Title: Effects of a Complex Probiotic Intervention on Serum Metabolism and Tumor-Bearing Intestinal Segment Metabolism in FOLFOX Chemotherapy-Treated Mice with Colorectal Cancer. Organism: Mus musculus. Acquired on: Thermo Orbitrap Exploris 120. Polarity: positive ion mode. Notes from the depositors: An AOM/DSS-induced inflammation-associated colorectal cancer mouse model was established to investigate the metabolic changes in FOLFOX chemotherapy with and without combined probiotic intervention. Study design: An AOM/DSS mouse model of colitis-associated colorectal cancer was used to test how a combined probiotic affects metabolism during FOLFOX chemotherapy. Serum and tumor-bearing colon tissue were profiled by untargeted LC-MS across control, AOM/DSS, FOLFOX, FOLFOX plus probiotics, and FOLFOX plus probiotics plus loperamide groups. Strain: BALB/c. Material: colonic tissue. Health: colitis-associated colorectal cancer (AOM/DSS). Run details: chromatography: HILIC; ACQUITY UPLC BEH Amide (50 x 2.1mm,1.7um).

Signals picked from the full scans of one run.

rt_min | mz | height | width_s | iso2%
0.10 | 83.060 | 2.0e6 | 6 | -
0.11 | 114.066 | 1.1e6 | 8 | -
0.17 | 139.915 | 1.1e6 | 9 | -
0.20 | 654.452 | 4.0e5 | 2 | -
0.20 | 395.055 | 3.2e5 | 2 | -
0.20 | 651.139 | 2.3e5 | 2 | -
0.20 | 649.124 | 2.3e5 | 4 | -
0.26 | 371.101 | 2.4e6 | 4 | -
0.26 | 698.499 | 1.5e6 | 3 | -
0.26 | 447.383 | 1.3e6 | 3 | -
0.26 | 445.367 | 1.2e6 | 2 | -
0.26 | 730.539 | 4.1e5 | 3 | -
0.27 | 399.394 | 2.3e6 | 2 | -
0.27 | 411.358 | 1.3e6 | 2 | -
0.28 | 352.269 | 1.9e6 | 2 | -
0.28 | 209.153 | 1.8e6 | 2 | -
0.28 | 256.263 | 1.6e6 | 2 | -
0.28 | 324.274 | 1.6e6 | 3 | -
0.28 | 324.289 | 1.6e6 | 3 | -
0.28 | 438.378 | 1.2e6 | 4 | -
0.28 | 322.258 | 1.1e6 | 3 | -
0.28 | 279.231 | 1.1e6 | 4 | -
0.28 | 424.327 | 6.6e5 | 3 | -
0.28 | 380.337 | 6.1e5 | 2 | -
0.28 | 394.353 | 6.1e5 | 3 | -
0.28 | 452.393 | 5.3e5 | 2 | -
0.28 | 369.349 | 4.8e5 | 5 | -
0.29 | 324.238 | 1.7e6 | 2 | -
0.29 | 816.573 | 1.6e6 | 2 | -
0.29 | 338.253 | 1.6e6 | 3 | -
0.29 | 287.182 | 1.4e6 | 3 | -
0.29 | 361.273 | 1.4e6 | 3 | -
0.29 | 238.201 | 1.4e6 | 3 | -
0.29 | 526.430 | 1.1e6 | 4 | -
0.29 | 468.388 | 1.1e6 | 3 | -
0.29 | 278.247 | 1.1e6 | 3 | -
0.29 | 350.305 | 1.0e6 | 3 | -
0.29 | 819.515 | 8.9e5 | 3 | -
0.29 | 318.240 | 8.8e5 | 4 | -
0.29 | 310.238 | 8.6e5 | 3 | -
0.29 | 474.268 | 6.3e5 | 3 | -
0.31 | 159.055 | 2.4e6 | 3 | -
0.31 | 214.180 | 2.3e6 | 2 | -
0.31 | 256.227 | 2.3e6 | 3 | -
0.31 | 354.285 | 1.8e6 | 3 | -
0.31 | 357.311 | 1.7e6 | 3 | -
0.31 | 277.156 | 1.6e6 | 2 | -
0.31 | 175.148 | 1.5e6 | 2 | -
0.31 | 312.253 | 1.4e6 | 3 | -
0.31 | 72.081 | 1.4e6 | 8 | -
0.31 | 795.514 | 1.3e6 | 2 | -
0.31 | 193.158 | 1.1e6 | 2 | -
0.31 | 211.169 | 1.1e6 | 3 | -
0.31 | 249.169 | 1.0e6 | 3 | -
0.31 | 120.080 | 9.4e5 | 2 | -
0.31 | 811.487 | 9.2e5 | 2 | -
0.31 | 283.110 | 7.8e5 | 3 | -
0.31 | 292.227 | 6.6e5 | 3 | -
0.31 | 235.154 | 5.6e5 | 2 | -
0.31 | 268.226 | 5.6e5 | 3 | -
0.31 | 323.258 | 4.4e5 | 3 | -
0.31 | 226.180 | 4.2e5 | 6 | -
0.31 | 817.499 | 3.4e5 | 3 | -
0.32 | 247.053 | 2.3e6 | 5 | -
0.32 | 193.143 | 2.2e6 | 4 | -
0.32 | 312.238 | 2.2e6 | 3 | -
0.32 | 207.076 | 2.2e6 | 3 | -
0.32 | 300.289 | 2.2e6 | 3 | -
0.32 | 275.125 | 2.0e6 | 3 | -
0.32 | 104.107 | 2.0e6 | 29 | -
0.32 | 381.312 | 1.9e6 | 4 | -
0.32 | 298.222 | 1.8e6 | 4 | -
0.32 | 261.069 | 1.7e6 | 6 | -
0.32 | 303.232 | 1.4e6 | 3 | -
0.32 | 186.149 | 1.4e6 | 2 | -
0.32 | 289.141 | 1.4e6 | 3 | -
0.32 | 136.062 | 1.3e6 | 6 | -
0.32 | 423.324 | 1.3e6 | 3 | -
0.32 | 321.242 | 1.2e6 | 3 | -
0.32 | 320.256 | 1.2e6 | 4 | -
0.32 | 146.060 | 9.9e5 | 2 | -
0.32 | 348.289 | 7.5e5 | 5 | -
0.32 | 421.304 | 7.4e5 | 2 | -
0.32 | 308.221 | 5.7e5 | 2 | -
0.33 | 244.058 | 5.5e5 | 3 | -
0.34 | 204.065 | 1.4e6 | 7 | -
0.34 | 220.108 | 2.3e5 | 6 | -
0.34 | 70.065 | 2.1e5 | 14 | -
0.34 | 112.050 | 2.0e5 | 13 | -
0.34 | 224.892 | 1.8e5 | 4 | -
0.34 | 155.106 | 1.5e5 | 3 | -
0.34 | 195.149 | 1.3e5 | 6 | -
0.34 | 120.102 | 1.3e5 | 5 | -
0.35 | 190.050 | 5.1e5 | 6 | -
0.36 | 114.066 | 1.6e6 | 14 | -
0.36 | 237.087 | 1.1e6 | 3 | -
0.36 | 187.050 | 4.1e5 | 5 | -
0.37 | 261.110 | 9.8e5 | 5 | -
0.37 | 270.191 | 3.2e5 | 7 | -
0.37 | 137.071 | 1.7e5 | 5 | -
